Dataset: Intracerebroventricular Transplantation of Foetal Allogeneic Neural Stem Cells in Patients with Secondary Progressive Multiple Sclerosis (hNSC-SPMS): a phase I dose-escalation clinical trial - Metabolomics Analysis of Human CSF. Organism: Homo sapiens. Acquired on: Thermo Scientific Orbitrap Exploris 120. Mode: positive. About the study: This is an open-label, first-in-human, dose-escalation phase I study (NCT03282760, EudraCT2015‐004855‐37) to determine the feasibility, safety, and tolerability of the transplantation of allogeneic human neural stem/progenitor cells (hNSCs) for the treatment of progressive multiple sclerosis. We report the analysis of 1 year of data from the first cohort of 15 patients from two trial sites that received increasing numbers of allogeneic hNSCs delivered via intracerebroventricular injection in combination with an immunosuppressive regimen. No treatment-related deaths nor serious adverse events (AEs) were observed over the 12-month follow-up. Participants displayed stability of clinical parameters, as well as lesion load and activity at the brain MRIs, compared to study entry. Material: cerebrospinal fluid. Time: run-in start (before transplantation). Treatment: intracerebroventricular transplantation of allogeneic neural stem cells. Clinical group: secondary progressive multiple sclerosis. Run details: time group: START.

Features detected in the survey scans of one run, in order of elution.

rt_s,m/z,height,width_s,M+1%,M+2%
1,68.993,3.6e5,1,-,-
2,138.480,1.4e5,4,-,-
2,112.520,6.2e4,1,-,-
2,68.993,5.3e5,1,-,-
2,101.012,8.7e4,2,-,-
2,77.001,6.3e4,7,-,-
2,77.500,4.6e4,5,-,-
2,111.530,3.7e4,3,-,-
3,98.014,6.6e5,21,-,-
3,456.168,7.4e4,6,-,-
3,333.047,4.5e4,8,-,-
3,239.995,3.8e4,9,-,-
3,126.972,3.4e5,6,-,-
3,154.967,2.0e5,11,-,-
3,282.910,1.9e5,6,-,-
3,142.962,1.4e5,6,-,-
3,181.988,8.8e4,10,-,-
3,201.973,4.7e4,9,-,-
3,155.991,4.2e4,7,-,-
3,127.972,3.7e4,5,-,-
3,305.899,1.1e5,4,-,-
3,140.962,1.0e5,10,-,-
3,157.974,9.9e4,6,-,-
3,328.916,9.1e4,3,-,-
3,181.996,7.3e4,2,-,-
3,155.975,7.2e4,7,-,-
3,247.943,5.2e4,6,-,-
3,125.964,5.0e4,6,-,-
3,277.860,3.9e4,6,-,-
3,177.980,3.8e4,5,-,-
3,196.994,3.7e4,4,-,-
3,99.013,5.7e5,6,-,-
3,195.993,2.8e5,9,-,-
3,111.969,2.2e5,6,-,-
3,90.005,1.7e5,4,-,-
3,201.991,1.2e5,5,-,-
3,183.986,8.5e4,6,-,-
3,149.988,7.4e4,5,-,-
3,508.189,6.9e4,7,-,-
3,172.006,6.3e4,5,-,-
3,285.894,6.2e4,4,-,-
3,200.996,6.1e4,5,-,-
3,179.493,5.2e4,7,-,-
3,160.970,4.7e4,5,-,-
3,191.001,4.5e4,8,-,-
3,476.322,4.1e4,6,-,-
3,584.205,3.6e4,7,-,-
4,68.993,5.4e5,2,-,-
4,110.522,4.8e5,6,-,-
4,287.889,4.4e5,4,-,-
4,139.963,2.8e5,5,-,-
4,90.007,2.8e5,6,-,-
4,105.520,1.6e5,5,-,-
4,105.016,1.4e5,4,-,-
4,160.964,1.4e5,6,-,-
4,101.012,1.1e5,2,-,-
4,108.015,1.1e5,5,-,-
4,188.000,1.0e5,5,-,-
4,129.979,6.7e4,4,-,-
4,331.916,6.0e4,7,-,-
4,184.485,5.9e4,14,-,-
4,234.132,5.2e4,6,-,-
4,125.536,4.7e4,4,-,-
4,193.989,3.7e4,5,-,-
4,306.895,3.6e4,3,-,-
4,109.023,3.3e5,6,-,-
4,167.999,2.1e5,6,-,-
4,448.291,2.1e5,9,-,-
4,102.128,1.7e5,11,-,-
4,116.524,1.1e5,6,-,-
4,112.967,1.0e5,9,-,-
4,114.964,8.1e4,6,-,-
4,119.029,7.9e4,5,-,-
4,117.530,7.4e4,3,-,-
4,178.975,6.3e4,7,-,-
4,318.887,5.8e4,5,-,-
4,264.873,5.7e4,2,-,-
4,259.029,5.7e4,6,-,-
4,656.227,5.6e4,7,44,-
4,78.500,3.8e4,3,-,-
4,119.014,3.6e4,4,-,-
4,180.990,2.3e5,6,-,-
4,178.991,1.1e5,11,-,-
4,200.000,1.1e5,6,-,-
4,152.995,8.9e4,5,-,-
4,112.520,7.0e4,6,-,-
4,181.996,5.8e4,7,-,-
4,87.506,5.7e4,4,-,-
4,67.996,4.5e4,5,-,-
4,125.530,4.3e4,5,-,-
4,270.887,3.7e4,5,-,-
5,112.528,3.9e5,9,-,-
5,86.006,7.9e4,6,-,-
5,235.960,5.6e4,6,-,-
5,89.011,4.9e4,6,-,-
5,83.039,4.8e4,5,-,-
5,191.962,4.4e4,10,-,-
5,197.985,4.1e4,7,-,-
5,170.488,8.1e4,4,-,-
5,113.030,5.2e4,5,-,-
5,138.980,4.8e4,5,-,-
5,101.012,9.5e4,5,-,-
5,582.208,8.4e4,12,53,-
5,300.055,4.9e4,4,-,-
5,158.972,4.5e4,12,-,-
6,226.954,4.1e4,32,-,-
7,115.964,1.9e5,29,-,-
7,73.065,4.1e4,24,-,-
7,165.983,9.3e4,18,-,-
9,90.507,6.6e5,28,-,-
10,120.027,3.9e4,2,-,-
12,101.012,7.4e4,3,-,-
12,485.812,7.6e4,31,-,-
13,88.503,4.7e4,29,-,-
13,112.520,6.0e4,9,-,-
14,101.012,7.6e4,4,-,-
15,187.957,3.8e4,22,-,-
16,91.009,4.3e4,16,-,-
16,99.014,4.1e5,10,-,-
18,112.520,5.6e4,8,-,-
18,261.891,4.0e4,21,-,-
19,110.522,1.0e5,2,-,-
20,101.012,5.6e4,1,-,-
21,127.039,4.1e5,30,-,-
22,101.012,7.6e4,14,-,-
23,83.060,3.7e4,33,-,-
23,183.988,4.1e4,3,-,-
23,110.522,1.0e5,3,-,-
24,187.960,4.8e4,19,-,-
26,252.886,4.1e4,19,-,-
26,110.522,8.4e4,6,-,-
26,258.887,4.8e4,23,-,-
27,177.967,4.7e4,19,-,-
27,149.956,2.6e5,23,-,-
27,183.988,4.1e4,6,-,-
27,99.014,2.4e5,1,-,-
27,303.884,1.9e5,22,-,-
29,170.488,3.7e4,9,-,-
29,112.021,3.6e4,2,-,-
29,467.801,7.6e4,31,-,-
29,311.222,3.7e4,28,-,-
29,204.967,1.2e5,23,-,-
29,254.949,4.2e4,20,-,-
30,99.014,2.7e5,2,-,-
30,121.065,3.4e5,30,-,-
30,174.977,4.4e4,21,-,-
30,128.951,1.0e5,23,-,-
30,259.402,5.0e4,4,-,-
30,275.889,1.4e5,22,-,-
30,264.381,3.9e4,14,-,-
31,159.965,1.1e5,24,-,-
31,255.376,8.8e4,23,-,-
31,110.522,7.0e4,2,-,-
32,284.911,4.0e4,24,-,-
32,176.972,6.6e5,24,4,-
32,199.988,3.3e5,25,-,-
32,186.993,5.9e4,22,-,-
32,163.940,4.0e4,23,-,-
32,156.966,2.0e5,24,-,-
33,114.972,2.0e5,24,-,-
33,171.993,5.1e5,25,-,-
33,236.939,8.5e4,22,-,-
33,266.884,8.3e4,23,-,-
33,217.003,4.4e4,21,-,-
33,254.378,4.0e4,6,-,-
33,292.376,1.2e5,17,22,-
34,373.104,4.2e4,5,-,-
34,183.988,4.2e4,2,-,-
34,110.522,7.3e4,2,-,-
35,71.529,5.9e5,1,-,-
35,233.618,2.2e5,2,39,-
35,90.028,8.4e4,2,-,-
35,103.053,4.9e5,2,-,-
35,91.028,4.2e5,2,-,-
35,255.939,3.2e5,2,-,-
35,257.977,2.7e5,3,-,-
35,103.543,2.6e5,2,-,-
35,98.035,1.8e5,2,-,-
35,104.542,1.6e5,2,-,-
35,91.024,1.5e5,1,-,-
35,70.514,1.4e5,2,-,-
35,134.045,1.4e5,2,-,-
35,227.945,1.3e5,2,-,-
35,286.019,1.2e5,2,-,-
35,97.534,1.1e5,2,-,-
35,130.522,1.1e5,2,-,-
35,172.039,1.0e5,2,-,-
35,76.039,9.8e4,2,-,-
35,127.003,8.8e4,2,-,-
35,140.056,6.9e4,2,-,-
35,113.040,6.2e4,2,-,-
35,177.478,4.7e4,1,-,-
36,170.041,6.3e5,2,-,-
36,244.947,5.8e5,2,14,15
36,272.942,5.5e5,2,-,-
36,239.967,4.9e5,3,-,-
36,143.997,4.8e5,1,-,-
36,168.051,4.4e5,2,-,-
36,280.063,4.1e5,2,43,-
36,139.527,4.0e5,3,-,-
36,147.025,3.2e5,2,-,-
36,317.072,2.8e5,2,-,-
36,103.548,2.8e5,2,-,-
36,85.045,2.8e5,2,-,-
36,82.022,2.7e5,2,-,-
36,88.023,2.3e5,2,-,-
36,84.960,2.3e5,2,-,-
36,99.034,1.9e5,1,-,-
36,244.998,1.7e5,2,-,-
36,182.962,1.7e5,2,-,-
36,84.011,1.7e5,2,-,-
36,250.960,1.7e5,2,-,-
36,216.951,1.6e5,2,-,-
36,129.015,1.6e5,2,-,-
36,161.030,1.5e5,1,-,-
36,172.045,1.4e5,2,-,-
36,115.964,1.4e5,2,-,-
36,206.649,1.4e5,2,-,-
36,93.034,1.2e5,1,-,-
36,268.014,1.2e5,2,-,-
36,263.003,1.2e5,2,-,-
36,95.543,1.1e5,2,-,-
36,184.961,1.1e5,2,-,-
36,122.537,9.7e4,2,-,-
36,280.993,8.6e4,2,-,-
36,276.948,7.3e4,2,-,-
36,281.562,7.0e4,2,-,-
36,249.926,6.9e4,2,-,-
36,111.039,6.8e4,2,-,-
36,149.597,5.0e4,2,-,-
36,110.559,4.7e4,2,-,-
36,198.940,4.6e4,2,-,-
36,103.552,6.5e5,2,-,-
36,124.041,5.5e5,2,-,-
36,71.531,5.0e5,2,-,-
36,119.086,4.3e5,2,-,-
36,218.157,3.4e5,2,-,-
36,82.040,3.2e5,2,-,-
36,118.035,3.0e5,2,-,-
36,97.552,3.0e5,2,-,-
36,110.542,2.9e5,2,-,-
36,121.065,2.8e5,2,-,-
36,156.051,2.2e5,2,-,-
36,80.532,1.7e5,2,-,-
36,219.984,1.7e5,2,-,-
36,103.051,1.5e5,2,-,-
36,87.534,1.4e5,2,-,-
36,103.561,1.4e5,2,-,-
36,109.561,1.3e5,2,-,-
36,92.522,1.3e5,2,-,-
36,91.014,1.2e5,2,-,-
36,107.040,1.2e5,3,-,-
36,97.992,1.2e5,1,-,-
36,142.035,1.2e5,2,-,-
36,129.018,1.2e5,2,-,-
36,244.052,1.1e5,2,-,-
36,273.950,1.0e5,2,-,-
36,471.208,9.8e4,2,-,-
36,104.053,9.6e4,2,-,-
36,283.026,9.5e4,2,-,-
36,270.031,9.5e4,2,-,-
36,69.032,9.4e4,2,-,-
36,385.876,9.0e4,2,-,-
36,269.011,8.9e4,2,-,-
36,174.025,8.6e4,2,-,-
36,136.008,7.8e4,2,-,-
36,78.037,6.8e4,1,-,-
36,111.061,6.8e4,2,-,-
36,299.964,6.3e4,2,-,-
36,702.214,6.0e4,2,-,-
36,284.021,4.2e5,2,22,-
36,99.531,3.7e5,2,-,-
36,423.955,2.2e5,2,-,-
36,156.014,2.1e5,2,-,-
36,80.034,1.9e5,2,-,-
36,97.055,1.8e5,1,-,-
36,90.045,1.8e5,2,-,-
36,101.096,1.6e5,2,-,-
36,220.981,1.6e5,2,-,-
36,165.051,1.3e5,2,-,-
36,143.959,1.2e5,2,-,-
36,318.072,1.1e5,2,-,-
36,424.956,1.1e5,2,-,-
36,239.016,1.1e5,2,-,-
36,303.027,1.0e5,2,-,-
36,245.995,1.0e5,2,-,-
36,234.961,9.5e4,2,-,-
36,231.035,9.0e4,2,-,-
36,260.010,8.8e4,2,-,-
36,72.529,7.1e4,2,-,-
36,115.050,7.0e4,2,-,-
36,99.044,6.3e4,2,-,-
36,87.044,3.9e4,9,-,-
36,225.987,6.3e5,2,11,-
36,218.984,5.7e5,2,-,-
36,261.006,4.9e5,2,21,-
36,95.546,3.6e5,2,-,-
36,84.045,2.9e5,3,-,-
36,243.054,2.4e5,2,-,-
36,97.053,2.3e5,2,-,-
36,93.039,2.1e5,2,-,-
36,242.623,1.9e5,2,-,-
36,284.080,1.8e5,2,-,-
36,92.541,1.8e5,2,-,-
36,92.540,1.7e5,2,-,-
36,242.995,1.7e5,2,-,-
36,317.573,1.5e5,2,-,-
36,281.062,1.4e5,1,-,-
36,164.067,1.3e5,2,-,-
36,128.520,1.1e5,2,-,-
36,192.062,9.1e4,1,-,-
36,425.952,8.8e4,2,-,-
36,447.100,8.5e4,2,-,-
36,126.990,6.8e4,2,-,-
36,201.974,5.5e4,2,-,-
37,75.032,3.5e5,2,-,-
37,325.089,3.5e5,1,-,-
37,108.073,2.8e5,1,-,-
37,87.081,2.4e5,2,-,-
37,171.043,1.6e5,2,-,-
37,400.939,1.5e5,2,40,43
37,130.024,1.4e5,2,-,-
37,116.587,1.3e5,1,-,-
37,286.026,1.3e5,2,-,-
37,282.031,1.1e5,2,-,-
37,140.526,1.1e5,3,-,-
37,287.959,1.1e5,2,-,-
37,288.956,1.0e5,2,-,-
37,90.055,8.1e4,2,-,-
37,224.993,5.8e4,2,-,-
37,286.958,2.3e5,2,-,-
37,130.086,2.1e5,1,-,-
37,133.097,1.3e5,1,-,-
37,116.071,1.1e5,1,-,-
37,355.980,9.3e4,2,-,-
37,337.970,9.0e4,2,-,-
37,130.905,6.0e4,2,-,-
37,291.977,4.8e5,1,-,-
37,404.923,3.7e5,1,-,-
37,250.950,3.2e5,1,-,-
37,146.165,2.0e5,3,-,-
37,266.928,1.3e5,1,-,-
37,590.887,6.5e5,1,29,24
37,177.996,3.2e5,2,-,-
37,334.915,2.3e5,1,-,-
37,538.877,1.9e5,2,-,-
37,402.903,1.8e5,2,-,-
37,470.890,1.6e5,1,-,-
37,358.930,1.5e5,2,-,-
37,681.370,1.3e5,1,-,-
37,562.892,1.1e5,1,-,-
37,284.938,8.5e4,2,-,-
38,658.875,6.4e5,2,23,21
38,794.849,6.2e5,2,25,17
38,782.850,4.2e5,2,63,-
38,135.003,3.9e5,1,-,-
38,850.838,3.5e5,2,47,-
38,714.863,3.4e5,2,53,-
38,817.345,2.4e5,1,-,-
38,727.864,2.3e5,2,66,-
38,646.876,2.1e5,2,-,-
38,456.910,1.9e5,1,-,-
38,863.839,1.7e5,2,-,-
38,742.839,1.3e5,1,-,-
38,606.865,1.3e5,2,-,-
38,806.849,1.3e5,2,-,-
38,674.852,1.2e5,2,-,-
38,790.839,1.2e5,1,-,-
38,931.826,1.0e5,2,-,-
38,501.087,9.0e4,1,-,-
38,878.813,8.8e4,1,-,-
38,174.029,8.3e4,2,-,-
38,810.827,7.7e4,2,-,-
38,749.358,2.0e5,1,-,-
38,298.187,1.8e5,2,-,-
38,337.075,1.6e5,3,-,-
38,824.832,1.6e5,1,53,-
38,851.339,1.4e5,1,118,-
38,493.202,1.4e5,2,-,-
38,156.042,1.3e5,3,-,-
38,953.320,1.2e5,1,180,-
38,187.058,1.1e5,1,-,-
38,440.870,8.4e4,1,-,-
38,760.355,7.0e5,2,62,-
38,952.819,6.9e5,2,31,-
38,327.052,2.5e5,2,-,-
38,756.845,1.5e5,1,-,-
38,938.312,1.4e5,1,-,-
38,531.014,1.4e5,1,-,-
38,263.056,1.2e5,1,-,-
38,166.047,1.1e5,3,-,-
38,185.115,8.8e4,2,-,-
38,926.814,8.8e4,1,-,-
39,794.349,6.2e5,2,20,-
39,941.322,6.1e5,1,-,-
39,963.816,6.1e5,2,-,-
39,914.813,5.9e5,1,-,-
39,699.854,5.7e5,1,-,-
39,896.330,5.1e5,1,74,-
39,828.343,5.0e5,2,-,-
